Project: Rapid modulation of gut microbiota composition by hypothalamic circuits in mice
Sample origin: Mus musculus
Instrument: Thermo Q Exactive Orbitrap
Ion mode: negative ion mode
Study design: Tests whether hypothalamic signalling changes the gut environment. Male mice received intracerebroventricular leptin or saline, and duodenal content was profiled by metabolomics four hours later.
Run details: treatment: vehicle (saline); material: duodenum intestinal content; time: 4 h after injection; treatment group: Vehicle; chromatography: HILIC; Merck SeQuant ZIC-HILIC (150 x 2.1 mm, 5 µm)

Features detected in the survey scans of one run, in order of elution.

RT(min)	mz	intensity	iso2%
31.04	66.010	4.5e5	-
31.04	72.943	1.1e5	-
31.04	119.987	2.7e4	-
31.04	94.012	2.3e4	-
31.04	112.956	1.9e4	-
31.09	146.961	4.8e4	-
31.09	197.023	3.7e4	-
31.09	424.178	3.5e4	-
31.09	280.854	2.2e4	-
31.09	126.982	2.2e4	-
31.09	167.998	1.9e4	-
31.14	182.925	5.6e4	-
31.14	353.201	2.8e4	-
31.14	114.993	2.7e4	-
31.14	185.094	2.7e4	-
31.14	120.929	2.3e4	-
31.14	164.012	2.1e4	-
31.20	91.028	1.6e5	-
31.20	125.026	2.9e4	-
31.20	157.052	2.6e4	-
31.20	137.968	2.5e4	-
31.20	132.948	2.0e4	-
31.20	165.057	1.8e4	-
31.25	90.980	1.5e5	-
31.25	228.900	3.5e4	-
31.25	113.026	2.9e4	-
31.31	132.869	8.5e5	-
31.31	150.032	2.3e4	-
31.36	182.982	3.7e5	-
31.36	117.057	2.8e4	-
31.36	94.017	2.7e4	-
31.36	193.088	2.7e4	-
31.36	133.993	2.1e4	-
31.41	224.042	3.2e4	-
31.41	204.974	2.9e4	-
31.41	112.955	2.0e4	-
31.41	167.021	1.7e4	-
31.47	128.934	7.4e5	-
31.47	189.078	3.5e4	-
31.47	101.026	3.2e4	-
